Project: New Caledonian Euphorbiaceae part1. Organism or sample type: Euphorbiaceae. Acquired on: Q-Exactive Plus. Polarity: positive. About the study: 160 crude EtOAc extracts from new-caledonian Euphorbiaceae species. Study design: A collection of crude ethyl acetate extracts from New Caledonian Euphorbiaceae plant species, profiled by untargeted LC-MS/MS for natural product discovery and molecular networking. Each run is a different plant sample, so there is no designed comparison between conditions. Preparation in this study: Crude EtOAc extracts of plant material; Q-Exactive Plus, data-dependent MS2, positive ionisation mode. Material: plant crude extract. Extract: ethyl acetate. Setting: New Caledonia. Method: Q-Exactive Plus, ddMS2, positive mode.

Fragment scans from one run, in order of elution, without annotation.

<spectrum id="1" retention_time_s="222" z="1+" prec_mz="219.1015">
<mz_values>165.0546 201.0908 219.1010 173.0961 145.1012 183.0806 163.0390 134.9560 176.0706 150.9507 191.1068 147.0436 155.0851 166.0575 121.1017 192.9608 158.0724 121.0651</mz_values>
<intensity_values>1.000 0.817 0.499 0.386 0.274 0.265 0.261 0.193 0.148 0.146 0.138 0.066 0.064 0.059 0.052 0.052 0.051 0.050</intensity_values>
</spectrum>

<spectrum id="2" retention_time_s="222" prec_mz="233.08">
<mz_values>175.0752 174.0673 129.0699 189.0911 157.0650 187.0754 159.1168 187.1480 131.0854 158.0723 176.0782 233.0800 215.0696 128.0619 145.0642 190.0584 143.0858 160.0508</mz_values>
<intensity_values>1.000 0.785 0.718 0.489 0.390 0.327 0.252 0.233 0.148 0.124 0.093 0.087 0.050 0.048 0.040 0.038 0.036 0.036</intensity_values>
</spectrum>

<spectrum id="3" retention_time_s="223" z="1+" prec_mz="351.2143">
<mz_values>351.2134 161.0594 81.0702 335.0742 249.7472 234.8125 129.9877 65.0723 51.0549</mz_values>
<intensity_values>1.000 0.118 0.098 0.072 0.060 0.059 0.054 0.053 0.053</intensity_values>
</spectrum>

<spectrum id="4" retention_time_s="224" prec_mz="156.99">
<mz_values>115.9641 125.0025 106.9921 74.9380 133.9745 97.0078 92.9484 126.9554 78.9974 53.9397 72.9376 110.0713 133.9501 113.9639 69.0704 114.9655 144.9663 73.9380</mz_values>
<intensity_values>1.000 0.577 0.450 0.296 0.191 0.185 0.118 0.089 0.077 0.061 0.053 0.051 0.047 0.045 0.042 0.037 0.026 0.025</intensity_values>
</spectrum>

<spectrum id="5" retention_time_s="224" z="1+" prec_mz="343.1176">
<mz_values>343.1172 328.0935 327.0859 299.0913 329.0953 298.0824 224.1983 161.0988 282.0871 314.0829</mz_values>
<intensity_values>1.000 0.312 0.248 0.044 0.026 0.009 0.007 0.007 0.007 0.007</intensity_values>
</spectrum>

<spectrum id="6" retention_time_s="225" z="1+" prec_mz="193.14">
<mz_values>119.0491 120.0525 193.1414 100.0758 72.0449 91.0542</mz_values>
<intensity_values>1.000 0.167 0.115 0.079 0.038 0.021</intensity_values>
</spectrum>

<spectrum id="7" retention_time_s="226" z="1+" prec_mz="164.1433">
<mz_values>164.1429 113.9637 131.9741 72.9376 90.9479 55.9350 107.0853 100.0244 105.9346 119.0853 140.9722 121.1011 84.9599 115.9429 135.1167</mz_values>
<intensity_values>1.000 0.575 0.157 0.154 0.079 0.052 0.039 0.028 0.025 0.025 0.024 0.024 0.014 0.014 0.013</intensity_values>
</spectrum>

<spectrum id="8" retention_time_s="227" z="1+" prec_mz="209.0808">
<mz_values>191.0700 163.0750 209.0805 203.9381 181.0855 185.9272 117.9597 192.0735 139.0755 186.9283</mz_values>
<intensity_values>1.000 0.459 0.369 0.286 0.279 0.133 0.076 0.072 0.054 0.048</intensity_values>
</spectrum>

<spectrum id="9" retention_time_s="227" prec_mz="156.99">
<mz_values>115.9641 125.0024 106.9921 74.9380 133.9744 97.0078 92.9484 126.9552 78.9974 53.9398 72.9375 113.9637 110.0713 114.9646 133.9499 144.9654 116.9724 73.9381</mz_values>
<intensity_values>1.000 0.495 0.371 0.303 0.207 0.169 0.104 0.076 0.071 0.049 0.047 0.044 0.042 0.038 0.035 0.026 0.023 0.021</intensity_values>
</spectrum>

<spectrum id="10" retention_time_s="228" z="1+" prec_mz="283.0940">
<mz_values>283.0935 231.8996 236.8781 89.0601 208.8833 213.8897 218.8677 143.1769 98.0800</mz_values>
<intensity_values>1.000 0.360 0.321 0.121 0.117 0.101 0.086 0.055 0.055</intensity_values>
</spectrum>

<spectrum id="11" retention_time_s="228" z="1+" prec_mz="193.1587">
<mz_values>135.1166 107.0856 193.1584 175.1479 133.1010 119.0855 111.0806 93.0702 105.0700 119.0493 137.0958 95.0857 71.0497 81.0703 121.1011 123.0804 109.1010 147.1167</mz_values>
<intensity_values>1.000 0.735 0.677 0.641 0.435 0.302 0.257 0.225 0.215 0.203 0.189 0.186 0.165 0.146 0.120 0.113 0.109 0.072</intensity_values>
</spectrum>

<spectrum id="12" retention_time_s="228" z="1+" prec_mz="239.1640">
<mz_values>239.1636 183.1013 165.0908 137.0959 177.1270 109.1012 97.1012 221.1525 195.1376 83.0494 121.1010 57.0703 83.0860 151.1118 95.0857 139.0753 135.1161 193.1589</mz_values>
<intensity_values>1.000 0.255 0.105 0.066 0.052 0.031 0.030 0.029 0.028 0.027 0.024 0.023 0.020 0.020 0.013 0.011 0.011 0.011</intensity_values>
</spectrum>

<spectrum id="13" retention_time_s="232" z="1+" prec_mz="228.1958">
<mz_values>95.0858 109.1014 83.0860 81.0703 67.0548 212.0650 97.1014 175.1479 69.0704 55.0549 133.1009 119.0856 93.0704 97.0648 123.1168 107.0857 147.1167 149.1325</mz_values>
<intensity_values>1.000 0.691 0.494 0.449 0.428 0.335 0.273 0.245 0.216 0.205 0.144 0.139 0.133 0.086 0.085 0.083 0.076 0.071</intensity_values>
</spectrum>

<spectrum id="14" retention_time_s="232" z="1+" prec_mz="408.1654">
<mz_values>299.0547 287.0909 272.0676 271.0602 288.0948 300.0587 81.0705 331.0807 125.9540 256.0729 62.0731 74.8971 76.0744</mz_values>
<intensity_values>1.000 0.991 0.728 0.111 0.064 0.056 0.041 0.038 0.033 0.032 0.031 0.029 0.026</intensity_values>
</spectrum>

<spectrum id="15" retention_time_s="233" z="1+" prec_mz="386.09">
<mz_values>325.0679 326.0714 294.0493 295.0526 386.0933 64.0908 353.0626 64.0946 321.0363 267.0670 327.0753</mz_values>
<intensity_values>1.000 0.300 0.279 0.086 0.078 0.053 0.037 0.032 0.028 0.027 0.025</intensity_values>
</spectrum>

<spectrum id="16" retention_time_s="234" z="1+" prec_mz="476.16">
<mz_values>476.1606 63.9336 114.0915 101.0560 85.0732 68.9011</mz_values>
<intensity_values>1.000 0.396 0.054 0.028 0.026 0.024</intensity_values>
</spectrum>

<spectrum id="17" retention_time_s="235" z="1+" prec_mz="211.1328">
<mz_values>81.0339 83.0860 95.0859 81.0704 83.0495 55.0550 67.0548 95.0496 93.0704 79.0545 105.0701 69.0704 91.0546 147.1168 119.0854 109.1014 133.1011 97.1015</mz_values>
<intensity_values>1.000 0.512 0.493 0.477 0.409 0.400 0.378 0.336 0.332 0.306 0.285 0.255 0.254 0.250 0.246 0.242 0.211 0.191</intensity_values>
</spectrum>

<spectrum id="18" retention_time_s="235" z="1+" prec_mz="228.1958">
<mz_values>95.0858 109.1013 81.0703 83.0859 67.0548 97.1015 69.0704 55.0549 175.1482 133.1013 93.0702 212.0653 119.0857 123.1170 97.0651 151.1479 121.1010 111.0808</mz_values>
<intensity_values>1.000 0.548 0.429 0.414 0.325 0.235 0.221 0.193 0.187 0.132 0.117 0.113 0.101 0.064 0.058 0.057 0.056 0.055</intensity_values>
</spectrum>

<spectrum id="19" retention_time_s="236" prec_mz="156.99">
<mz_values>115.9642 125.0025 106.9921 74.9380 133.9746 97.0079 102.0916 92.9484 126.9554 78.9975 53.9397 72.9377 110.0716 133.9502 113.9638 114.9658 57.0706 144.9661</mz_values>
<intensity_values>1.000 0.531 0.396 0.305 0.192 0.159 0.107 0.102 0.076 0.065 0.060 0.049 0.048 0.042 0.039 0.036 0.032 0.023</intensity_values>
</spectrum>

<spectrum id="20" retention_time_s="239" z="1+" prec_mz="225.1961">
<mz_values>225.1959 100.1123 143.1177 83.0859 61.0403 55.0548 101.1156</mz_values>
<intensity_values>1.000 0.846 0.204 0.140 0.099 0.023 0.020</intensity_values>
</spectrum>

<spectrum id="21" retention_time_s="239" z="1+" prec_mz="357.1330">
<mz_values>137.0596 135.0439 64.0803 131.0492 161.0590 163.0749 95.0862 291.1005 138.0629 203.0703 136.0477</mz_values>
<intensity_values>1.000 0.545 0.234 0.202 0.080 0.080 0.065 0.035 0.029 0.024 0.024</intensity_values>
</spectrum>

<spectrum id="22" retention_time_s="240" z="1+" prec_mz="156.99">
<mz_values>115.9642 125.0025 106.9922 74.9380 133.9745 97.0079 92.9484 126.9554 78.9975 53.9397 113.9639 72.9376 110.0714 133.9498 114.9661 102.0916 144.9656</mz_values>
<intensity_values>1.000 0.448 0.325 0.301 0.193 0.127 0.113 0.066 0.061 0.049 0.044 0.042 0.039 0.034 0.031 0.029 0.025</intensity_values>
</spectrum>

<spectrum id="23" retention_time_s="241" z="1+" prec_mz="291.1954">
<mz_values>135.0804 119.0856 81.0703 147.0802 145.1010 79.0547 131.0854 109.0650 107.0857 93.0702 117.0699 67.0548 105.0700 55.0549 161.0961 273.1844 149.0959 95.0857</mz_values>
<intensity_values>1.000 0.808 0.670 0.566 0.508 0.479 0.462 0.420 0.413 0.392 0.378 0.361 0.334 0.330 0.308 0.283 0.281 0.279</intensity_values>
</spectrum>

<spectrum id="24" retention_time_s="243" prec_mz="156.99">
<mz_values>115.9642 125.0025 106.9921 74.9380 133.9745 97.0079 92.9484 126.9554 78.9975 72.9376 110.0715 53.9398 113.9637 133.9501 114.9654 144.9656 116.9727</mz_values>
<intensity_values>1.000 0.461 0.361 0.301 0.190 0.145 0.107 0.067 0.066 0.050 0.049 0.044 0.040 0.035 0.026 0.026 0.020</intensity_values>
</spectrum>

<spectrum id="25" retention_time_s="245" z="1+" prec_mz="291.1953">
<mz_values>57.0342 135.0803 91.0546 109.0650 67.0548 131.0855 81.0703 117.0700 145.1009 119.0857 93.0703 105.0701 79.0547 217.1587 147.0802 107.0857 95.0858 85.0652</mz_values>
<intensity_values>1.000 0.658 0.501 0.443 0.439 0.433 0.422 0.378 0.360 0.357 0.350 0.333 0.299 0.298 0.280 0.274 0.235 0.220</intensity_values>
</spectrum>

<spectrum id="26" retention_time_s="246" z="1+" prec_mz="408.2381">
<mz_values>189.0544 243.1014 261.1118 187.0389 244.1050 85.0655 201.0546 57.0705 243.0774 175.0387 177.0535 190.0578 262.1140</mz_values>
<intensity_values>1.000 0.681 0.571 0.097 0.066 0.057 0.038 0.037 0.035 0.021 0.021 0.020 0.020</intensity_values>
</spectrum>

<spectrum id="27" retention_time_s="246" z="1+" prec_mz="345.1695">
<mz_values>189.0545 243.1014 57.0706 201.0548 261.1117 187.0387 85.0652 313.0710 190.0578 175.0381 173.0601 159.0438 241.2354 177.0543 66.0002</mz_values>
<intensity_values>1.000 0.301 0.144 0.090 0.088 0.084 0.078 0.048 0.047 0.041 0.028 0.026 0.024 0.023 0.022</intensity_values>
</spectrum>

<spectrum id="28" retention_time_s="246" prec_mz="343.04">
<mz_values>343.0446 328.0212 313.0336 240.2320 285.0392 327.0132 329.0246 312.9985 314.0372 312.0257 299.0181 310.0107 298.0102 286.0428</mz_values>
<intensity_values>1.000 0.950 0.584 0.214 0.152 0.073 0.070 0.058 0.052 0.050 0.042 0.037 0.028 0.019</intensity_values>
</spectrum>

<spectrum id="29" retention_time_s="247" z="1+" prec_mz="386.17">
<mz_values>283.0939 284.0969 386.1650</mz_values>
<intensity_values>1.000 0.332 0.169</intensity_values>
</spectrum>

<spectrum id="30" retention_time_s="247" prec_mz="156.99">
<mz_values>115.9642 125.0026 106.9922 74.9381 133.9746 97.0079 92.9485 78.9975 126.9553 53.9398 72.9376 113.9639 110.0716 114.9659 133.9503 144.9663 116.9724</mz_values>
<intensity_values>1.000 0.497 0.374 0.288 0.214 0.151 0.100 0.072 0.067 0.048 0.047 0.047 0.042 0.040 0.039 0.027 0.021</intensity_values>
</spectrum>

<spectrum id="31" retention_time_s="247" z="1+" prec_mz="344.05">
<mz_values>328.0211 313.0332 344.0478 329.0241 240.2320 189.0544 314.0365 285.0389 312.9976 312.0266 327.0123 286.0410 243.1012 299.0168 241.2353 298.0116 330.0257 310.0115</mz_values>
<intensity_values>1.000 0.585 0.385 0.335 0.215 0.181 0.181 0.161 0.097 0.068 0.057 0.053 0.052 0.042 0.040 0.034 0.030 0.029</intensity_values>
</spectrum>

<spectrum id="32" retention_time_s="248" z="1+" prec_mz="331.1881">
<mz_values>331.1878 64.0524 285.8532 272.0682 60.0450 259.8060 287.0925 56.0383</mz_values>
<intensity_values>1.000 0.919 0.276 0.131 0.113 0.075 0.075 0.060</intensity_values>
</spectrum>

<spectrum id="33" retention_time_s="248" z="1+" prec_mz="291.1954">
<mz_values>147.0802 119.0855 81.0703 97.1014 55.0549 79.0546 107.0857 145.1008 131.0854 67.0548 91.0545 125.0959 117.0698 93.0701 135.0802 273.1846 83.0859 105.0701</mz_values>
<intensity_values>1.000 0.966 0.737 0.496 0.483 0.482 0.460 0.454 0.408 0.402 0.394 0.374 0.365 0.347 0.322 0.319 0.295 0.289</intensity_values>
</spectrum>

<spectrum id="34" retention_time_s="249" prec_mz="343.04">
<mz_values>240.2319 343.0443 328.0205 313.0328 285.0386 66.0005 312.9984 327.0128 314.0364 312.0273 203.0948 141.1516 205.8482</mz_values>
<intensity_values>1.000 0.806 0.805 0.475 0.118 0.088 0.049 0.043 0.043 0.042 0.024 0.024 0.023</intensity_values>
</spectrum>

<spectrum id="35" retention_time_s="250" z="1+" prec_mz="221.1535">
<mz_values>93.0702 107.0857 81.0703 161.1324 119.0856 221.1535 105.0701 79.0546 174.9844 203.1788 95.0859 121.1011 185.1331 133.1010 69.0705 147.1168 91.0547 143.0853</mz_values>
<intensity_values>1.000 0.912 0.461 0.444 0.314 0.310 0.306 0.299 0.274 0.261 0.249 0.212 0.193 0.161 0.146 0.140 0.137 0.132</intensity_values>
</spectrum>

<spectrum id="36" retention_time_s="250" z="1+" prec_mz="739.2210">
<mz_values>463.1366 533.1791 371.1499 399.1461 381.1345 353.1364 577.1669 421.1245 146.0337 619.1757 321.1114 464.1372 365.0997 413.1564 593.1974 679.1970 303.1018 293.1162</mz_values>
<intensity_values>1.000 0.528 0.479 0.356 0.330 0.319 0.292 0.280 0.277 0.273 0.187 0.113 0.106 0.103 0.097 0.090 0.089 0.084</intensity_values>
</spectrum>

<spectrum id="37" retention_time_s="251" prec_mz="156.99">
<mz_values>115.9642 125.0025 106.9922 74.9380 133.9746 97.0079 92.9484 78.9975 126.9556 72.9376 110.0715 53.9397 113.9638 114.9659 116.9723 133.9504</mz_values>
<intensity_values>1.000 0.432 0.319 0.310 0.200 0.120 0.100 0.059 0.057 0.045 0.038 0.037 0.035 0.033 0.031 0.027</intensity_values>
</spectrum>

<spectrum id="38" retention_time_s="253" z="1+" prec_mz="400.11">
<mz_values>325.0678 326.0712 294.0494 400.1084 295.0533 353.0639 327.0721 371.0742 71.0860 321.0367 101.0599</mz_values>
<intensity_values>1.000 0.433 0.263 0.105 0.094 0.034 0.026 0.023 0.022 0.021 0.020</intensity_values>
</spectrum>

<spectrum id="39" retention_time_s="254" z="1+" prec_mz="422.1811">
<mz_values>299.0548 287.0911 272.0677 271.0602 300.0582 149.0237 288.0953 256.0727 331.0782 95.0859 114.0913 255.0659 273.0709</mz_values>
<intensity_values>1.000 0.876 0.635 0.124 0.083 0.073 0.069 0.056 0.040 0.026 0.025 0.024 0.023</intensity_values>
</spectrum>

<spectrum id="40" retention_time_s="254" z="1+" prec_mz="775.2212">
<mz_values>399.1049 325.0680 294.0493 400.1089 326.0709 353.0630 371.0742 325.0291</mz_values>
<intensity_values>1.000 0.714 0.115 0.103 0.073 0.065 0.043 0.025</intensity_values>
</spectrum>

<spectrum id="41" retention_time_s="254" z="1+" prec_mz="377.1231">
<mz_values>272.0675 299.0548 287.0914 271.0596 255.0650 273.0713 243.0653 300.0583 256.0725 288.0956</mz_values>
<intensity_values>1.000 0.862 0.628 0.150 0.099 0.095 0.079 0.071 0.061 0.032</intensity_values>
</spectrum>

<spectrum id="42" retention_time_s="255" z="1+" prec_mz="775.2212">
<mz_values>399.1049 325.0680 400.1089 326.0716 294.0496 371.0731 603.0678 400.1548 456.6690 407.4443 606.8865 323.8192 146.1147 97.8861 178.2041</mz_values>
<intensity_values>1.000 0.901 0.275 0.185 0.069 0.037 0.035 0.034 0.033 0.033 0.031 0.029 0.029 0.028 0.027</intensity_values>
</spectrum>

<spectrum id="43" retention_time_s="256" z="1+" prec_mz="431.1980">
<mz_values>220.0869 431.1979 313.1447 237.1134 195.0917 314.1476 221.0904 119.0603</mz_values>
<intensity_values>1.000 0.915 0.530 0.239 0.102 0.073 0.072 0.027</intensity_values>
</spectrum>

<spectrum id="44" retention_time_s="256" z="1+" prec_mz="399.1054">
<mz_values>325.0683 294.0500 399.1053 326.0712 353.0623</mz_values>
<intensity_values>1.000 0.209 0.194 0.069 0.049</intensity_values>
</spectrum>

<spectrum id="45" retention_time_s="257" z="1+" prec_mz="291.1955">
<mz_values>135.0804 109.0650 81.0704 119.0857 79.0547 107.0859 145.1010 147.0806 131.0854 93.0702 57.0342 117.0697 67.0549 149.0961 91.0546 95.0495 121.1011 273.1853</mz_values>
<intensity_values>1.000 0.522 0.468 0.452 0.312 0.307 0.295 0.293 0.284 0.279 0.276 0.272 0.242 0.212 0.200 0.194 0.189 0.189</intensity_values>
</spectrum>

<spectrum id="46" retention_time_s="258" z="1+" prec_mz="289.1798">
<mz_values>289.1796 159.0803 57.0342 271.1690 119.0857 135.0803 233.1532 147.0804 67.0548 79.0547 161.0961 81.0703 107.0494 55.0549 107.0858 97.1015 91.0545 93.0703</mz_values>
<intensity_values>1.000 0.260 0.196 0.153 0.102 0.102 0.085 0.079 0.065 0.064 0.063 0.062 0.058 0.057 0.055 0.053 0.052 0.051</intensity_values>
</spectrum>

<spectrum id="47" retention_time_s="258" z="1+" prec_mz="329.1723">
<mz_values>329.1720 212.2039 81.0698 297.0786 169.0508 237.8235 97.1013 96.0258</mz_values>
<intensity_values>1.000 0.080 0.078 0.074 0.069 0.069 0.068 0.061</intensity_values>
</spectrum>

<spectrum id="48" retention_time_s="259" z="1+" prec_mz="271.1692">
<mz_values>159.0804 271.1691 185.0960 135.0804 173.0961 160.0837 57.0341 211.1116 253.1588 117.0698 197.0959 215.1434 119.0857 79.0547 145.1008 67.0548 81.0704 55.0549</mz_values>
<intensity_values>1.000 0.675 0.117 0.071 0.070 0.060 0.054 0.054 0.052 0.047 0.046 0.045 0.043 0.041 0.039 0.038 0.034 0.034</intensity_values>
</spectrum>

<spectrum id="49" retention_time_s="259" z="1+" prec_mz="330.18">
<mz_values>272.0676 64.0815 287.0910 299.0551 69.0705 233.8159 191.9120 223.1595 221.1190 115.9005</mz_values>
<intensity_values>1.000 0.898 0.374 0.272 0.082 0.070 0.069 0.065 0.061 0.058</intensity_values>
</spectrum>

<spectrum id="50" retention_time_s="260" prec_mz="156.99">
<mz_values>115.9642 125.0026 106.9922 74.9381 133.9746 97.0079 92.9485 78.9975 126.9554 113.9638 53.9397 110.0715 72.9377 114.9656 133.9502 116.9726 131.9744</mz_values>
<intensity_values>1.000 0.420 0.317 0.302 0.200 0.134 0.099 0.059 0.051 0.050 0.041 0.036 0.032 0.028 0.027 0.026 0.021</intensity_values>
</spectrum>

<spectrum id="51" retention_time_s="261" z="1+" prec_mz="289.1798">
<mz_values>289.1793 159.0802 57.0341 271.1688 119.0856 135.0803 79.0546 81.0702 147.0804 67.0548 121.0647 109.1011 97.1013 93.0700 55.0547 233.1529 161.0959 242.2471</mz_values>
<intensity_values>1.000 0.283 0.229 0.160 0.122 0.110 0.074 0.065 0.064 0.062 0.060 0.060 0.059 0.057 0.057 0.055 0.053 0.051</intensity_values>
</spectrum>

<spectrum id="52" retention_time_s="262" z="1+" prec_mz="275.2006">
<mz_values>275.2003 133.1010 119.0856 147.1166 105.0700 91.0546 81.0704 145.1009 95.0857 131.0855 159.1167 93.0703 107.0494 161.1324 67.0548 107.0858 109.1015 83.0860</mz_values>
<intensity_values>1.000 0.954 0.825 0.824 0.807 0.596 0.527 0.453 0.447 0.335 0.321 0.300 0.279 0.278 0.278 0.265 0.246 0.239</intensity_values>
</spectrum>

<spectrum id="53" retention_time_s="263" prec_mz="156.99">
<mz_values>115.9641 125.0025 74.9380 106.9921 133.9745 97.0079 92.9484 78.9974 126.9554 113.9637 72.9376 110.0714 53.9397 114.9656 116.9729 133.9501</mz_values>
<intensity_values>1.000 0.372 0.342 0.297 0.200 0.131 0.103 0.061 0.046 0.035 0.033 0.032 0.030 0.028 0.023 0.023</intensity_values>
</spectrum>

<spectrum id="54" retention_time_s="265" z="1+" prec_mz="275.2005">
<mz_values>275.2002 133.1011 105.0700 147.1166 119.0856 91.0546 107.0856 149.0958 81.0704 107.0493 79.0547 67.0548 145.1008 93.0702 55.0548 159.1164 131.0857 95.0859</mz_values>
<intensity_values>1.000 0.919 0.882 0.806 0.760 0.528 0.490 0.470 0.432 0.417 0.416 0.395 0.385 0.382 0.365 0.351 0.292 0.273</intensity_values>
</spectrum>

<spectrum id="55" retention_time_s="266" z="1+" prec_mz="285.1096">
<mz_values>285.1090 233.8999 116.9720 201.0543 215.8889 238.8788 69.0704 122.1056 261.8916 204.0715</mz_values>
<intensity_values>1.000 0.436 0.126 0.098 0.093 0.080 0.079 0.073 0.071 0.070</intensity_values>
</spectrum>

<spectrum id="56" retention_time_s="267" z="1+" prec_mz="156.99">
<mz_values>115.9642 125.0025 74.9380 106.9922 133.9745 97.0079 92.9484 126.9553 78.9975 72.9376 53.9398 113.9639 110.0714 114.9668 133.9503 116.9731</mz_values>
<intensity_values>1.000 0.394 0.317 0.294 0.202 0.123 0.098 0.054 0.052 0.038 0.037 0.036 0.033 0.026 0.021 0.020</intensity_values>
</spectrum>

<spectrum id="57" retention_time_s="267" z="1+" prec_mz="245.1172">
<mz_values>185.0959 227.1064 209.0959 199.1117 187.0751 175.1120 212.0824 203.1068 245.1169 165.0542 159.0800 181.1011 186.0993 210.0999 161.0596 171.0801 171.1167 135.0440</mz_values>
<intensity_values>1.000 0.912 0.890 0.683 0.634 0.252 0.220 0.212 0.156 0.123 0.107 0.103 0.101 0.090 0.088 0.053 0.051 0.050</intensity_values>
</spectrum>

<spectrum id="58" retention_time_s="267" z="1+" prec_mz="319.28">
<mz_values>300.2682 301.2716 319.2819 170.1904 226.2163 91.0545 302.2749</mz_values>
<intensity_values>1.000 0.429 0.424 0.063 0.047 0.024 0.022</intensity_values>
</spectrum>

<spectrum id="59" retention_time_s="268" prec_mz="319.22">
<mz_values>300.2682 301.2716 319.2238 170.1902 226.2159 91.0546</mz_values>
<intensity_values>1.000 0.362 0.230 0.074 0.048 0.027</intensity_values>
</spectrum>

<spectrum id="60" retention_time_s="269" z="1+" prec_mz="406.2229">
<mz_values>189.0544 212.1178 231.1013 203.0339 195.0920 232.1041 94.0656 203.0694 391.0222 119.0603 213.1199 313.1444 289.6853 137.8727 214.0253</mz_values>
<intensity_values>1.000 0.489 0.465 0.089 0.047 0.034 0.029 0.028 0.027 0.026 0.026 0.024 0.024 0.021 0.020</intensity_values>
</spectrum>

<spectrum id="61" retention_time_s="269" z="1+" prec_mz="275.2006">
<mz_values>275.2002 133.1011 147.1167 119.0856 105.0701 91.0546 159.1169 63.9170 145.1011 93.0701 131.0859 81.0702 95.0856 161.1324 69.0704 55.0548 83.0858 67.0547</mz_values>
<intensity_values>1.000 0.911 0.896 0.845 0.669 0.409 0.391 0.375 0.304 0.292 0.290 0.287 0.271 0.267 0.248 0.244 0.236 0.223</intensity_values>
</spectrum>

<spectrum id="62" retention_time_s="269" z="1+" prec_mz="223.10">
<mz_values>205.0857 223.0962 177.0907 195.1013 206.0890 155.9745 177.9559 149.0959 145.0645 153.0907 178.0937 121.0647 62.0185</mz_values>
<intensity_values>1.000 0.405 0.399 0.241 0.086 0.059 0.041 0.031 0.028 0.026 0.024 0.023 0.021</intensity_values>
</spectrum>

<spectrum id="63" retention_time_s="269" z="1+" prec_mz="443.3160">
<mz_values>95.0859 137.1323 81.0704 109.1012 123.1171 69.0703 57.0704 107.0856 173.1323 121.1014 135.1169 280.2635 217.1220 147.1169 149.1323 133.1015 161.1327 171.1167</mz_values>
<intensity_values>1.000 0.807 0.645 0.434 0.419 0.151 0.139 0.135 0.131 0.124 0.077 0.074 0.073 0.071 0.069 0.063 0.061 0.060</intensity_values>
</spectrum>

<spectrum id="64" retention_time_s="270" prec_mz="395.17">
<mz_values>98.0967 311.1169 182.1537 64.9105 312.1192 365.0627</mz_values>
<intensity_values>1.000 0.546 0.160 0.071 0.038 0.022</intensity_values>
</spectrum>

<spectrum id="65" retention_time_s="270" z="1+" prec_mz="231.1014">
<mz_values>189.0544 231.1015 131.0490 203.0703 226.9532 190.0573 129.0698 161.0592 208.9435 159.0439 157.0647 203.9383 185.9274</mz_values>
<intensity_values>1.000 0.217 0.156 0.085 0.083 0.061 0.057 0.046 0.045 0.038 0.037 0.035 0.020</intensity_values>
</spectrum>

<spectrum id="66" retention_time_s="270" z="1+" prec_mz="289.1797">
<mz_values>289.1790 57.0341 147.0801 111.0443 161.0960 93.0701 81.0702 119.0856 159.0804 109.0651 105.0702 131.0852 83.0496 107.0494 91.0545 67.0549 135.0803 79.0547</mz_values>
<intensity_values>1.000 0.675 0.554 0.550 0.518 0.462 0.450 0.446 0.438 0.427 0.417 0.416 0.405 0.405 0.395 0.366 0.353 0.318</intensity_values>
</spectrum>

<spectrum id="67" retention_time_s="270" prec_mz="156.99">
<mz_values>115.9642 125.0025 74.9380 106.9922 133.9746 97.0079 92.9484 78.9975 126.9554 110.0713 113.9638 72.9377 53.9397 116.9728 114.9657 133.9505</mz_values>
<intensity_values>1.000 0.368 0.305 0.276 0.212 0.113 0.108 0.049 0.039 0.035 0.035 0.033 0.031 0.023 0.023 0.022</intensity_values>
</spectrum>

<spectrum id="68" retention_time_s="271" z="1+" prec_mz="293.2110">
<mz_values>151.1116 71.0861 177.1272 93.0703 95.0858 81.0704 107.0857 161.0961 67.0549 83.0860 163.1112 99.0808 133.1010 95.0495 119.0856 121.1011 107.0495 55.0550</mz_values>
<intensity_values>1.000 0.850 0.672 0.625 0.571 0.543 0.481 0.476 0.443 0.416 0.410 0.398 0.390 0.375 0.357 0.355 0.325 0.325</intensity_values>
</spectrum>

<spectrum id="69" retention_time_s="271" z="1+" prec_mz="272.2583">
<mz_values>272.2581 104.0709 58.0658 57.0705 71.0861 85.1016 102.0552 135.0806</mz_values>
<intensity_values>1.000 0.565 0.318 0.162 0.094 0.050 0.018 0.013</intensity_values>
</spectrum>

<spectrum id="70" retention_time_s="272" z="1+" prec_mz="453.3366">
<mz_values>201.1637 189.1636 119.0855 159.1166 121.1013 107.0858 187.1478 133.1012 95.0859 109.1015 175.1481 145.1010 213.1637 105.0700 215.1794 81.0704 173.1319 161.1321</mz_values>
<intensity_values>1.000 0.888 0.671 0.610 0.559 0.555 0.542 0.509 0.501 0.415 0.402 0.363 0.357 0.337 0.330 0.311 0.293 0.282</intensity_values>
</spectrum>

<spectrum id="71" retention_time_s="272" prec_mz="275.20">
<mz_values>275.2006 133.1012 105.0701 147.1165 119.0856 159.1168 93.0702 91.0546 95.0858 107.0859 81.0703 145.1013 71.0860 121.1014 79.0547 83.0860 257.1901 131.0854</mz_values>
<intensity_values>1.000 0.733 0.654 0.566 0.496 0.480 0.367 0.351 0.325 0.292 0.264 0.258 0.253 0.216 0.210 0.193 0.126 0.125</intensity_values>
</spectrum>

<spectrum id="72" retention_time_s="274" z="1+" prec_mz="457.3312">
<mz_values>95.0859 137.1324 81.0704 123.1167 109.1013 121.1010 83.0861 69.0704 135.1168 107.0857 215.1429 149.1324 145.1009 67.0548 159.1175 175.1482 57.0706 171.1166</mz_values>
<intensity_values>1.000 0.950 0.708 0.506 0.433 0.157 0.132 0.126 0.121 0.117 0.113 0.096 0.092 0.084 0.076 0.053 0.053 0.053</intensity_values>
</spectrum>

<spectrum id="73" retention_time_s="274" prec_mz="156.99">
<mz_values>115.9642 125.0026 74.9381 106.9922 133.9745 97.0079 92.9485 78.9975 126.9554 113.9638 110.0715 53.9398 72.9376 133.9503 114.9656 129.0697 116.9731</mz_values>
<intensity_values>1.000 0.378 0.303 0.289 0.184 0.124 0.107 0.048 0.042 0.034 0.033 0.031 0.031 0.025 0.023 0.022 0.021</intensity_values>
</spectrum>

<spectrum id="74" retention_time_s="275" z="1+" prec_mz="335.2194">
<mz_values>335.2191 95.0857 133.1007 178.9443 159.1182 131.9745 121.1013 63.0043 71.0359 108.1124 124.8500</mz_values>
<intensity_values>1.000 0.090 0.086 0.076 0.075 0.065 0.060 0.059 0.057 0.057 0.056</intensity_values>
</spectrum>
